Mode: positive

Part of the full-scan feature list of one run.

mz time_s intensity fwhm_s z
780.545 384 5.1e3 5 -
124.087 384 2.2e4 6 -
626.374 384 7.4e3 3 -
279.096 385 1.1e4 8 -
780.554 385 5.3e3 3 1
586.238 385 6.2e3 4 -
725.557 385 4.6e3 4 1
470.383 385 1.9e4 3 -
301.609 385 1.1e4 4 2
284.330 385 1.1e4 3 -
572.370 385 5.3e3 3 -
287.609 385 5.1e3 3 -
564.263 385 5.1e3 2 -
278.607 386 1.5e4 3 -
581.250 386 7.2e3 2 1
527.239 386 5.6e3 2 2
518.760 386 2.4e4 3 -
536.228 386 1.9e4 4 -
510.267 386 1.4e4 3 2
475.433 386 9.0e3 2 -
538.224 386 7.1e3 4 -
527.246 386 6.5e3 3 2
366.171 386 5.1e3 5 2
457.204 386 4.0e4 3 1
491.297 386 3.7e4 2 2
498.231 386 3.2e4 4 -
981.576 386 2.3e4 2 1
502.517 386 2.2e4 3 -
757.906 386 2.1e4 3 2
936.501 386 8.0e3 3 1
998.056 386 7.0e3 2 1
261.630 386 6.7e3 4 -
485.892 386 6.4e3 2 -
499.513 386 6.2e3 2 -
462.518 386 2.1e4 3 -
500.789 386 8.8e3 2 -
954.514 386 8.2e3 3 -
749.919 386 6.3e3 3 2
321.208 386 5.8e3 15 -
501.279 386 4.8e3 2 -
778.929 387 1.6e4 3 2
539.279 387 1.4e4 10 2
419.254 387 1.2e4 4 -
531.291 387 9.0e3 3 2
623.294 387 8.9e3 3 -
479.783 387 5.5e3 2 -
512.319 387 3.1e4 3 2
426.731 387 7.9e3 2 -
498.783 387 6.6e3 4 -
529.292 387 8.7e3 4 -
476.374 387 8.3e3 3 1
489.775 387 7.7e3 7 2
314.646 387 6.7e3 3 -
422.302 387 5.5e3 4 -
791.966 387 5.2e3 4 2
520.539 387 4.9e3 3 -
470.289 388 1.2e4 4 2
939.567 388 7.1e3 5 1
758.923 388 6.1e3 3 -
392.352 388 5.8e3 3 -
508.759 388 5.3e3 4 -
912.496 388 5.2e3 5 -
524.157 388 3.6e4 3 -
491.306 388 2.7e4 3 1
526.887 388 1.6e4 3 -
533.843 388 1.5e4 3 1
917.595 388 1.4e4 3 1
550.311 388 6.4e3 3 -
395.254 388 5.1e3 3 -
239.636 388 9.0e3 4 -
736.906 388 8.0e3 6 2
290.640 388 7.5e3 5 -
477.777 388 6.8e3 3 -
738.944 388 5.4e3 3 2
759.969 388 5.3e3 3 -
288.141 388 4.6e3 5 -
420.287 389 1.9e4 3 1
801.999 389 1.6e4 3 2
417.236 389 1.3e4 4 1
528.360 389 1.1e4 10 -
364.259 389 1.1e4 4 -
717.939 389 9.4e3 3 2
230.638 389 7.1e3 3 -
290.159 389 7.0e3 4 -
550.318 389 7.0e3 4 2
497.751 389 6.7e3 5 -
771.459 389 6.1e3 4 2
509.280 389 4.7e3 2 -
457.272 389 3.1e4 1 2
284.296 389 2.3e4 5 1
491.812 389 1.4e4 3 2
273.667 389 1.2e4 4 2
913.527 389 1.2e4 3 1
474.228 389 1.1e4 4 -
282.652 389 1.1e4 5 -
533.348 389 1.1e4 3 -
373.872 389 9.0e3 3 3
590.330 389 8.8e3 10 1
552.317 389 8.5e3 3 2
314.640 389 7.2e3 4 1
439.896 389 7.0e3 2 -
251.149 389 6.9e3 3 -
510.785 389 5.0e3 2 -
257.598 389 4.8e3 3 -
451.211 389 4.8e3 4 -
322.631 389 1.9e4 10 2
260.658 389 1.6e4 3 2
456.218 389 1.6e4 4 -
506.279 389 7.3e3 3 -
251.152 389 6.4e3 3 -
257.601 389 5.1e3 4 -
530.324 390 1.2e4 3 -
548.373 391 1.4e4 3 1
626.371 391 9.5e3 5 1
533.387 391 7.9e3 2 -
268.636 391 7.3e3 5 -
519.258 391 2.3e4 5 -
594.353 391 1.8e4 3 1
518.759 391 1.0e4 3 -
327.289 391 1.0e4 5 -
259.796 391 8.1e3 4 -
305.664 391 6.8e3 4 2
477.216 391 5.8e3 4 -
759.571 391 5.1e3 17 -
519.263 392 2.4e4 3 -
959.605 392 1.9e4 3 -
481.930 392 1.6e4 3 -
252.146 392 1.1e4 6 -
278.607 392 1.0e4 4 -
502.519 392 8.2e3 3 -
462.518 392 6.8e3 3 -
300.992 392 5.6e3 7 -
510.769 392 5.0e3 4 -
471.331 392 4.7e3 22 -
457.204 392 2.6e4 5 -
524.007 393 2.4e4 5 -
279.099 393 1.0e4 2 -
531.289 393 6.6e3 5 2
539.780 393 6.5e3 3 -
625.391 393 6.2e3 22 -
546.344 393 4.1e4 12 1
272.669 393 3.6e4 3 -
490.282 393 6.5e3 6 -
529.292 393 4.8e3 3 -
272.666 393 3.6e4 4 -
314.644 393 8.7e3 5 -
289.658 393 1.6e4 4 -
623.297 393 1.4e4 10 1
406.277 393 1.2e4 3 1
544.760 393 1.0e4 4 -
283.265 393 6.5e3 3 -
399.178 393 5.8e3 3 -
271.650 393 5.2e3 3 -
630.317 393 5.1e3 9 -
612.321 393 4.8e3 4 1
331.624 393 4.6e3 6 -
514.306 394 6.7e3 4 2
323.137 394 6.2e3 3 2
411.093 394 4.9e3 3 1
331.125 394 4.6e3 7 -
629.314 394 2.1e4 8 -
645.273 394 5.1e3 3 -
644.262 395 7.5e3 11 -
326.380 395 6.8e3 4 -
274.656 395 2.2e4 3 2
491.286 395 1.7e4 4 2
981.558 395 6.4e3 3 -
784.580 395 6.2e3 16 -
759.564 395 4.7e3 6 -
525.302 395 2.1e4 7 -
562.244 396 8.7e3 6 -
414.357 397 3.9e4 3 1
440.410 397 3.1e4 3 1
505.324 397 4.9e3 3 2
483.291 397 2.8e4 3 2
507.333 397 1.3e4 1 -
270.609 397 9.2e3 5 -
427.308 397 4.9e3 5 -
464.815 397 2.9e4 3 1
465.537 397 1.8e4 3 -
965.565 397 6.5e3 3 1
808.575 397 6.2e3 3 -
358.366 397 5.3e3 3 1
273.667 398 2.3e4 4 -
533.384 398 7.7e3 1 -
806.560 398 4.8e3 8 -
596.355 398 1.4e4 5 1
489.357 398 5.8e3 6 -
528.339 398 1.2e4 3 -
586.326 398 7.2e3 3 -
281.628 398 5.6e3 3 -
225.911 398 5.5e3 9 -
293.662 399 3.9e4 3 2
548.609 399 6.3e3 2 -
485.787 399 5.5e3 4 -
632.323 399 5.3e3 4 -
309.280 399 3.1e4 3 -
468.531 399 1.7e4 3 -
463.214 399 1.2e4 4 -
254.131 399 6.7e3 2 -
450.296 399 3.1e4 4 1
490.290 399 3.0e4 3 -
254.135 399 7.2e3 4 -
279.096 399 1.2e4 3 -
375.251 400 8.1e3 3 1
736.481 400 7.7e3 4 1
81.522 400 1.9e4 31 -
594.308 400 1.5e4 3 1
283.661 400 9.7e3 4 -
316.632 400 7.0e3 4 -
492.345 400 6.6e3 4 -
510.765 400 5.6e3 3 -
275.664 400 5.4e3 3 -
177.955 400 4.9e3 3 -
611.297 400 4.6e3 3 1
510.585 401 4.0e4 3 1
617.311 401 7.6e3 5 -
532.576 401 6.8e3 3 -
506.314 401 2.3e4 2 2
473.264 401 1.4e4 4 1
61.009 401 6.4e3 32 -
504.266 401 6.0e3 5 -
349.291 402 1.6e4 4 -
491.282 402 5.2e3 4 -
692.458 402 6.7e3 4 1
395.277 402 5.6e3 4 1
343.223 402 5.3e3 4 -
722.504 402 5.0e3 5 1
371.276 402 2.7e4 4 1
350.328 402 2.3e4 4 1
284.230 402 1.8e4 4 -
270.609 402 1.3e4 5 -
461.231 402 8.2e3 11 -
478.388 402 6.1e3 3 -
810.584 402 5.1e3 6 -
305.269 403 3.1e4 3 1
349.295 403 1.7e4 3 -
151.097 403 8.3e3 4 -
390.275 403 8.0e3 6 1
259.628 403 7.3e3 2 -
927.616 403 4.5e3 3 -
482.233 403 2.2e4 6 -
965.563 403 1.5e4 3 1
310.309 403 1.5e4 5 -
465.930 403 9.7e3 3 -
502.763 403 7.9e3 4 1
244.648 403 5.4e3 3 -
292.300 403 4.1e4 4 1
228.233 403 2.6e4 3 -
443.249 403 2.3e4 5 -
243.647 403 2.2e4 5 2
441.207 403 1.7e4 5 1
446.302 403 1.2e4 5 -
806.562 403 8.3e3 5 -
293.611 403 8.3e3 5 -
809.583 403 5.3e3 5 -
810.598 403 5.2e3 5 -
486.523 403 4.6e3 3 -
530.358 404 3.2e4 4 1
725.553 404 1.8e4 5 1
780.547 404 1.8e4 5 1
520.234 404 1.5e4 6 1
475.296 404 1.2e4 4 2
426.358 404 2.7e4 3 1
725.561 404 1.8e4 3 -
565.256 404 1.1e4 6 -
528.345 404 1.1e4 4 -
804.547 404 7.6e3 6 1
506.359 404 3.0e4 4 1
648.430 404 6.1e3 4 1
447.223 404 5.0e3 4 -
477.286 404 5.0e3 2 -
245.638 404 9.6e3 3 -
474.298 404 8.0e3 4 -
634.450 404 6.8e3 5 1
447.219 404 4.7e3 6 -
394.366 405 1.3e4 3 1
590.425 406 7.5e3 5 -
604.405 406 5.6e3 4 1
128.019 407 5.4e3 18 -
494.322 407 1.7e4 6 1
546.399 407 7.8e3 5 -
389.263 407 7.4e3 4 -
614.366 407 5.0e3 5 1
512.304 407 4.9e3 6 -
560.377 407 4.5e3 4 -
490.330 408 3.9e4 3 1
140.999 408 1.2e4 30 -
279.096 408 1.1e4 3 1
184.003 408 5.6e3 14 -
255.945 408 5.4e3 9 -
214.918 408 1.8e4 19 -
110.009 408 1.1e4 27 -
394.269 408 8.1e3 3 -
395.270 408 4.5e3 3 -
532.383 408 3.1e4 16 -
536.371 408 2.5e4 5 -
142.978 408 1.7e4 27 -
560.386 408 5.3e3 3 1
134.117 408 4.6e3 26 -
167.013 409 7.4e3 26 -
341.666 409 1.3e4 4 2
666.349 409 6.3e3 4 -
502.370 409 5.1e3 4 -
463.303 409 4.6e3 5 -
666.359 409 6.3e3 4 1
472.392 409 6.0e3 2 1
682.323 409 5.1e3 4 1
185.115 409 5.0e3 25 -
419.276 410 4.9e3 5 -
360.363 410 8.9e3 3 1
143.996 410 8.9e3 26 -
313.274 410 3.2e4 7 -
262.123 410 1.4e4 6 -
447.218 410 9.2e3 4 1
474.294 411 2.3e4 3 1
507.268 411 2.2e4 6 1
428.749 411 2.2e4 3 1
523.234 411 2.0e4 5 -
245.635 411 2.0e4 2 2
452.530 411 1.1e4 3 -
399.257 411 5.3e3 4 -
391.283 411 7.7e3 3 -
574.388 411 6.6e3 4 1
428.851 411 6.1e3 2 -
399.251 411 5.8e3 3 -
371.266 411 8.3e3 14 -
280.300 411 5.7e3 3 -
346.273 412 2.7e4 3 1
370.272 412 1.4e4 3 -
348.288 412 1.0e4 3 -
477.230 412 4.0e4 3 1
538.243 412 9.7e3 4 1
588.255 412 5.6e3 4 1
558.351 412 5.3e3 8 -
501.297 413 1.7e4 3 2
440.373 413 1.0e4 3 1
482.721 413 9.6e3 2 -
310.309 413 9.4e3 4 1
566.274 413 8.4e3 4 -
261.650 413 6.2e3 2 -
269.647 413 5.7e3 3 -
341.640 413 5.3e3 2 -
502.291 413 4.9e3 2 -
285.241 413 1.1e4 4 1
518.255 413 7.4e3 4 -
302.616 413 5.1e3 4 2
476.374 413 8.3e3 4 1
461.262 413 5.9e3 5 1
454.605 414 1.3e4 2 -
375.250 414 1.0e4 7 1
522.327 414 3.0e4 3 2
631.328 414 2.5e4 4 1
353.269 414 1.6e4 4 -
544.341 414 5.6e3 5 -
546.591 414 4.0e4 3 1
524.785 414 3.8e4 3 1
184.074 414 3.5e4 4 -
487.282 414 2.1e4 3 -
543.345 414 2.0e4 3 2
506.360 414 1.9e4 3 -
524.904 414 1.8e4 2 1
282.673 414 1.5e4 3 -
294.189 414 7.6e3 4 2
490.328 414 6.9e3 5 -
354.282 414 5.6e3 13 -
526.023 414 5.5e3 2 -
530.371 414 5.0e3 3 -
457.793 414 4.7e3 3 2
487.277 415 2.2e4 4 -
323.639 415 1.3e4 4 2
625.312 415 1.2e4 3 -
646.277 415 8.6e3 3 -
592.345 415 6.8e3 4 1
626.298 415 5.8e3 2 -
283.179 415 5.0e3 3 -
437.217 415 5.0e3 2 -
240.099 415 1.6e4 4 -
290.669 415 1.1e4 4 2
364.252 415 1.1e4 4 1
315.648 415 5.8e3 3 2
597.383 415 5.0e3 4 -
332.631 415 4.5e3 3 -
326.662 416 1.3e4 4 2
636.346 416 1.3e4 4 1
560.332 416 1.2e4 4 1
652.312 416 6.3e3 4 1
125.085 417 7.8e3 24 -
184.986 417 6.4e3 23 -
234.040 417 4.8e3 5 -
627.532 417 7.2e3 27 -
478.328 417 1.2e4 3 1
91.506 417 1.0e4 28 -
225.911 417 9.0e3 20 1
396.285 417 5.8e3 3 -
399.769 418 5.9e3 23 -
533.387 418 7.9e3 16 -
605.549 418 6.2e3 30 1
217.104 418 5.9e3 10 -
214.091 418 3.8e4 32 1
